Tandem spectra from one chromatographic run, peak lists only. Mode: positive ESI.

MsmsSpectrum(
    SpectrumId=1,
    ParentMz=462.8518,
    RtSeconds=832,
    ions=[(90.977,13),(158.966,32),(202.958,10),(206.877,8),(220.929,8),(226.921,8),(226.952,100),(244.092,9),(252.867,9),(267.018,9),(272.117,8),(293.037,13),(294.939,16),(337.106,10),(365.150,9),(393.215,9),(418.985,10),(461.220,10)]
)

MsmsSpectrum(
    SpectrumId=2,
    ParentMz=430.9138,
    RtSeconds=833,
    ions=[(80.947,7),(90.975,52),(158.966,23),(165.091,14),(180.842,9),(200.976,8),(226.856,7),(226.953,100),(227.894,8),(239.011,9),(240.914,20),(328.911,7),(337.117,8),(366.144,8),(390.780,10),(428.244,8),(428.294,8),(429.280,13)]
)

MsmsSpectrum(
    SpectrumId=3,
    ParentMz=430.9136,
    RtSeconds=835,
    ions=[(82.931,5),(90.962,5),(90.977,26),(107.967,7),(158.966,33),(159.965,7),(171.072,6),(190.898,5),(191.900,5),(217.095,5),(226.949,100),(240.088,6),(259.877,5),(270.891,6),(318.132,7),(354.329,6),(362.922,8),(375.926,5)]
)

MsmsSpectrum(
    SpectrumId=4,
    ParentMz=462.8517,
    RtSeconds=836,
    ions=[(90.975,45),(107.969,10),(132.988,6),(140.069,9),(158.966,37),(178.971,12),(184.890,7),(191.031,9),(216.931,11),(224.998,7),(226.951,100),(228.955,9),(282.972,9),(290.967,9),(352.816,11),(420.791,9),(455.984,7),(460.316,7)]
)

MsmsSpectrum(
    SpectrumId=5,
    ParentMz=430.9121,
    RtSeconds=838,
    ions=[(90.965,8),(158.961,31),(184.885,6),(192.914,6),(216.924,5),(226.918,4),(226.950,100),(239.212,5),(264.852,5),(294.915,5),(294.942,5),(362.926,17),(373.008,5),(374.891,4),(428.227,8),(428.315,6),(429.268,6)]
)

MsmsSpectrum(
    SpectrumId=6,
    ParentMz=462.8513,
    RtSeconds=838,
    ions=[(80.947,9),(90.976,45),(136.999,10),(140.073,7),(158.965,15),(174.015,6),(207.922,6),(226.950,100),(227.958,8),(228.952,7),(243.941,14),(270.978,6),(273.822,7),(284.818,7),(294.933,7),(326.847,7),(376.935,7),(422.973,9)]
)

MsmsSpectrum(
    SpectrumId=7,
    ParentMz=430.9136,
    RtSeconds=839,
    ions=[(82.946,7),(90.974,47),(158.966,35),(184.887,7),(222.963,9),(226.925,14),(226.951,100),(296.859,7),(332.854,7),(370.138,7),(388.006,11),(392.951,8),(428.116,8),(428.299,14),(428.731,11),(429.220,10),(429.280,6),(429.333,13)]
)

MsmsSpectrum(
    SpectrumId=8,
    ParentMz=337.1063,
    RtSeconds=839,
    ions=[(91.981,9),(114.052,9),(135.003,8),(141.995,8),(207.205,9),(221.001,9),(268.964,16),(280.872,10),(301.075,7),(337.106,100)]
)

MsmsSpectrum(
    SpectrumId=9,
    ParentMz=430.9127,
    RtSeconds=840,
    ions=[(90.975,36),(107.965,9),(158.964,25),(226.950,100),(227.960,6),(232.908,6),(264.985,5),(281.002,6),(289.003,6),(294.951,9),(300.861,5),(342.769,8),(343.903,5),(382.921,6),(388.144,5),(412.994,6),(429.294,14),(429.382,7)]
)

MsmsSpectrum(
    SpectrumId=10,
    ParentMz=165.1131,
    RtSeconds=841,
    ions=[(80.945,45),(107.049,40),(117.058,95),(119.975,42),(124.098,35),(125.079,50),(126.066,50),(148.068,47),(148.087,68),(149.073,100)]
)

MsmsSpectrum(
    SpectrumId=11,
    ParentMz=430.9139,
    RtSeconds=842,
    ions=[(80.946,6),(90.976,10),(133.087,6),(158.965,42),(162.021,8),(175.960,6),(185.885,5),(196.862,6),(226.798,7),(226.953,100),(228.949,5),(243.941,5),(258.820,5),(263.009,6),(294.897,5),(388.870,7),(426.077,8),(428.302,5)]
)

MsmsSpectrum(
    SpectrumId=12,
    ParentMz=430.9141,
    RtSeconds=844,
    ions=[(90.978,7),(111.116,5),(158.964,41),(159.963,5),(184.884,6),(193.007,5),(216.918,4),(226.951,100),(264.007,5),(266.997,5),(294.184,7),(294.934,11),(295.100,7),(361.861,6),(362.924,19),(370.077,5),(371.164,6),(392.986,6)]
)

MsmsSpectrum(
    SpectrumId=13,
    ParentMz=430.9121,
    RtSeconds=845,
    ions=[(90.974,34),(157.006,6),(158.961,36),(182.952,6),(184.891,18),(226.951,100),(227.950,7),(238.910,6),(264.095,7),(270.806,6),(293.178,8),(300.883,6),(325.907,6),(348.092,8),(358.209,6),(359.956,11),(362.943,14),(411.032,6)]
)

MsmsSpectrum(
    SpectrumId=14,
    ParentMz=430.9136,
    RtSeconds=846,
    ions=[(82.942,7),(90.977,57),(138.092,9),(143.012,7),(158.962,25),(226.949,100),(278.948,10),(292.961,7),(295.945,15),(306.900,7),(361.245,7),(362.927,14),(427.291,7),(428.254,7),(428.326,8),(428.727,8),(429.272,10),(429.317,17)]
)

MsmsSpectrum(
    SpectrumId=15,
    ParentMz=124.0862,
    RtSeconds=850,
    ions=[(83.059,1),(124.086,100)]
)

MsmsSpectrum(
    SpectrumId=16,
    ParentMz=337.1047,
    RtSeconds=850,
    ions=[(90.975,9),(101.061,15),(128.952,14),(179.176,10),(184.890,9),(196.962,13),(198.998,10),(214.112,9),(216.917,9),(222.190,7),(298.982,14),(321.136,8),(335.165,11),(337.104,100)]
)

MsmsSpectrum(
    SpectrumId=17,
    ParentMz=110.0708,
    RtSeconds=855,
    ions=[(79.000,9),(83.996,8),(88.003,10),(93.032,10),(97.011,17),(100.011,8),(106.016,8),(110.070,100)]
)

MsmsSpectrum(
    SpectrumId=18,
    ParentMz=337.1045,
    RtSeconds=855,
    ions=[(80.941,7),(97.096,6),(140.066,18),(158.958,10),(162.938,9),(168.097,9),(172.131,11),(184.886,7),(186.888,7),(198.858,7),(203.059,6),(206.143,8),(267.102,6),(269.130,8),(270.000,6),(296.336,8),(335.180,13),(337.103,100)]
)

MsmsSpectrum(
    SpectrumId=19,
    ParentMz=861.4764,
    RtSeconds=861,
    ions=[(198.087,1),(202.114,1),(216.925,1),(270.984,6),(301.207,2),(323.192,3),(329.025,8),(503.308,1),(559.530,1),(583.248,15),(584.257,4),(585.255,2),(587.058,1),(605.236,15),(606.237,4),(607.224,2),(639.498,1),(861.476,100)]
)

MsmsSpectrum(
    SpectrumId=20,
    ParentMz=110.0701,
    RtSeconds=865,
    ions=[(87.004,7),(97.004,12),(98.007,15),(110.072,100)]
)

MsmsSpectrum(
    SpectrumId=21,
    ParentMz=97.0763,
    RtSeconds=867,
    ions=[(97.075,100),(97.101,13)]
)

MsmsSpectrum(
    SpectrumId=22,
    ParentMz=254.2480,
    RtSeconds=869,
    ions=[(90.975,61),(117.064,30),(158.064,17),(170.065,22),(184.887,57),(186.908,29),(189.140,27),(212.237,100),(213.239,55),(226.113,35),(239.129,34),(252.223,23)]
)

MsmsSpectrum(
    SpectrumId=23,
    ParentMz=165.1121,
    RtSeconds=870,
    ions=[(80.046,7),(82.066,8),(83.060,11),(119.981,9),(123.092,7),(124.086,12),(125.076,20),(147.953,7),(148.088,25),(165.111,100)]
)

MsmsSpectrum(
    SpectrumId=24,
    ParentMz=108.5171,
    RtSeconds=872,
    ions=[(80.938,100)]
)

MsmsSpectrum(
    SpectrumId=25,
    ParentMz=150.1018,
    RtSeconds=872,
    ions=[(80.946,14),(82.944,5),(98.955,9),(107.070,7),(108.082,16),(122.069,8),(123.068,6),(124.082,8),(150.101,100)]
)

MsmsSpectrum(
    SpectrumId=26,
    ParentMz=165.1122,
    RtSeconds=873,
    ions=[(84.942,4),(107.058,6),(108.058,5),(117.057,5),(123.089,3),(124.087,29),(124.112,4),(125.080,11),(125.120,2),(138.063,4),(148.110,5),(149.069,6),(161.984,5),(165.111,100)]
)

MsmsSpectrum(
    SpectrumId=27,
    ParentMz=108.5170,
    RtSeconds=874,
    ions=[(92.047,100)]
)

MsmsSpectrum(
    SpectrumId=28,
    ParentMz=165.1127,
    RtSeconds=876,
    ions=[(83.059,56),(109.075,25),(118.971,25),(124.084,92),(125.081,100),(125.104,20),(126.069,38),(133.086,20),(134.056,25),(147.098,27),(148.088,80),(149.091,15)]
)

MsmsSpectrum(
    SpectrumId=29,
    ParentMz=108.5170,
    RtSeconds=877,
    ions=[(98.950,84),(99.511,100)]
)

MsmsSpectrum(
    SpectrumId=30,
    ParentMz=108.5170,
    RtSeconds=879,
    ions=[(97.007,42),(99.510,100),(107.016,40),(108.518,100)]
)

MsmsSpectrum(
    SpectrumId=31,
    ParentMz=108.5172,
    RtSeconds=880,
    ions=[(87.005,16),(88.007,9),(96.014,10),(96.953,9),(97.010,16),(98.015,100),(101.001,5),(106.014,24),(107.003,10)]
)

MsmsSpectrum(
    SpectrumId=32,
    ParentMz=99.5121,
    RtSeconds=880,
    ions=[(88.005,22),(89.002,7),(97.009,100),(98.008,14)]
)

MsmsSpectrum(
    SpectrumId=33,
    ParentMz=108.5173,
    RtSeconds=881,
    ions=[(77.002,6),(77.997,6),(87.003,53),(88.004,7),(89.007,5),(95.012,11),(96.009,64),(97.008,22),(98.013,100),(99.945,5),(106.012,8),(107.001,8)]
)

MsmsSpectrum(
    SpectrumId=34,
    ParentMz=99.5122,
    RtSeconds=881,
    ions=[(88.004,34),(96.009,4),(97.010,100),(98.007,14)]
)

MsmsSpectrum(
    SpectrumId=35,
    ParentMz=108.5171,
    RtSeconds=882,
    ions=[(86.006,20),(86.025,8),(87.004,100),(88.007,4),(95.011,7),(96.009,53),(97.011,5),(98.013,44),(98.948,5),(100.023,8),(105.014,14)]
)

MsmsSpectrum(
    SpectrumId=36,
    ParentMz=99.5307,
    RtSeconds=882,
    ions=[(78.999,9),(79.019,4),(87.002,32),(88.004,52),(90.946,6),(91.891,4),(91.948,4),(96.009,25),(97.009,100),(97.030,14),(98.008,13)]
)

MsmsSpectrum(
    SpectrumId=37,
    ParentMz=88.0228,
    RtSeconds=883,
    ions=[(76.997,39),(77.998,100)]
)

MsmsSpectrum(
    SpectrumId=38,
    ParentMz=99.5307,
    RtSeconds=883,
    ions=[(74.938,11),(83.993,8),(87.004,89),(88.004,46),(88.022,24),(90.949,38),(95.035,9),(95.912,12),(96.010,95),(97.009,100),(97.028,61),(98.009,23)]
)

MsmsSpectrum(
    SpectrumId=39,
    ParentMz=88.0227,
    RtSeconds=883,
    ions=[(77.995,100)]
)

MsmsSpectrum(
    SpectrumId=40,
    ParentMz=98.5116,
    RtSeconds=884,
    ions=[(78.001,6),(82.993,5),(87.003,100),(88.004,7),(96.009,100),(97.009,12)]
)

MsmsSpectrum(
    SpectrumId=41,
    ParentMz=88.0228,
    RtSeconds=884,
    ions=[(77.999,21),(86.007,81),(86.503,100)]
)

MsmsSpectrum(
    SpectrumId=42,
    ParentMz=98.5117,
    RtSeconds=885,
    ions=[(77.997,5),(86.004,6),(87.004,78),(90.949,12),(96.008,100),(97.010,13)]
)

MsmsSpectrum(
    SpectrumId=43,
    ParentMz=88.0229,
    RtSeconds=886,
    ions=[(77.999,31),(86.007,100),(88.022,16)]
)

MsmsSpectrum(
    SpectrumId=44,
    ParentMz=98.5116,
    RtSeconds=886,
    ions=[(77.997,6),(87.004,98),(90.947,15),(95.985,7),(96.009,100),(97.007,8)]
)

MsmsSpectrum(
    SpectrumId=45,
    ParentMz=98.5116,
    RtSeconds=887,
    ions=[(77.999,6),(86.005,5),(87.004,100),(90.947,8),(96.009,88),(97.009,4)]
)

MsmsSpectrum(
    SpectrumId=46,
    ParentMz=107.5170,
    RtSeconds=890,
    ions=[(77.004,20),(78.997,12),(81.998,11),(86.006,100),(87.005,71),(95.012,43),(96.009,20),(97.010,12),(97.867,8),(98.012,33),(99.018,11),(99.923,10),(104.016,10),(104.037,14),(106.004,14)]
)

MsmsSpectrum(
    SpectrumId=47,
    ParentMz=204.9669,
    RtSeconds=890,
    ions=[(100.916,21),(105.032,24),(114.970,98),(116.969,21),(146.962,51),(159.969,20),(161.028,29),(163.005,21),(168.995,19),(170.031,26),(172.026,50),(181.032,42),(182.051,30),(187.081,20),(192.038,100),(194.939,23),(202.873,23),(204.966,45)]
)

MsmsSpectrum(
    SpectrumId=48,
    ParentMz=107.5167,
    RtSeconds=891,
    ions=[(77.999,12),(86.006,100),(87.003,15),(87.120,15),(88.952,14),(90.901,6),(90.945,11),(95.011,26),(95.029,15),(96.008,39),(97.000,16),(98.013,22),(99.000,10),(104.035,14)]
)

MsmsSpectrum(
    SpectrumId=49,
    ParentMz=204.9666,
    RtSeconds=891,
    ions=[(91.055,12),(114.967,23),(115.977,13),(119.999,14),(132.995,20),(139.990,12),(141.071,11),(146.960,13),(160.017,49),(161.041,19),(164.013,18),(169.025,20),(172.021,36),(173.031,17),(181.036,16),(183.032,18),(186.954,18),(192.040,100)]
)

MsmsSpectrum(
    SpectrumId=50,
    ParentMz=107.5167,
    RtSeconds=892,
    ions=[(77.998,5),(78.997,8),(86.006,100),(95.005,20),(96.010,28),(97.007,12),(98.012,6),(101.958,8)]
)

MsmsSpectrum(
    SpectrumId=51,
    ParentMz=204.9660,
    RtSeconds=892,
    ions=[(114.973,27),(115.112,19),(147.082,21),(156.980,22),(160.017,91),(169.023,21),(169.055,20),(170.046,20),(172.025,78),(175.043,32),(176.964,30),(181.950,23),(185.074,26),(192.036,100),(193.980,23),(194.983,28),(197.937,21),(204.970,29)]
)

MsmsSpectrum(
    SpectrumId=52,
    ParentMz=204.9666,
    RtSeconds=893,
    ions=[(84.959,13),(128.061,13),(144.997,11),(159.994,9),(160.019,22),(163.942,16),(172.026,31),(178.058,10),(181.009,9),(182.790,11),(185.059,17),(187.071,9),(189.053,11),(189.960,15),(192.036,100),(193.047,17),(194.986,17),(202.062,10)]
)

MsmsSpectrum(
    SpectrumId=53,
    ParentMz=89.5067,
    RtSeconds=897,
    ions=[(77.998,5),(86.007,6),(87.004,100)]
)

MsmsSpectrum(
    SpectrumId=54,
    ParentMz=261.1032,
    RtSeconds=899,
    ions=[(145.067,5),(157.065,5),(159.082,4),(173.061,9),(201.055,10),(203.035,5),(228.078,4),(229.049,9),(259.095,100),(261.102,9)]
)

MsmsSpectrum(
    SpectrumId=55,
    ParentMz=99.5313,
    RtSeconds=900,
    ions=[(87.004,100),(89.005,6),(90.949,16),(95.011,6),(96.008,49),(97.011,8)]
)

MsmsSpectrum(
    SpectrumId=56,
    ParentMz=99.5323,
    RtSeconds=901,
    ions=[(78.000,8),(86.005,9),(87.004,100),(88.023,6),(90.948,22),(96.010,47),(97.009,5)]
)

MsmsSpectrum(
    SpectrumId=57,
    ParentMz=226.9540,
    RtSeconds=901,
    ions=[(91.056,29),(115.055,19),(118.942,22),(128.059,17),(131.051,35),(136.953,23),(141.958,17),(147.044,35),(154.963,17),(156.974,25),(163.938,51),(169.066,20),(175.039,29),(181.952,100),(186.955,50),(187.040,28),(204.967,63),(213.056,19)]
)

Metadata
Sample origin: Citrus sinensis
MS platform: maXis 4G
Preparation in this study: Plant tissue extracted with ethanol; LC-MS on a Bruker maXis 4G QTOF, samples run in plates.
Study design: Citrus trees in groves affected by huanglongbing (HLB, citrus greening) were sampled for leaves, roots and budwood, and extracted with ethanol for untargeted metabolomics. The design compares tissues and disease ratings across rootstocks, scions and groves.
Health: Survivor
Material: Leaf
Strain: Ruby Red
Hlb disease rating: 2.5
Genotype: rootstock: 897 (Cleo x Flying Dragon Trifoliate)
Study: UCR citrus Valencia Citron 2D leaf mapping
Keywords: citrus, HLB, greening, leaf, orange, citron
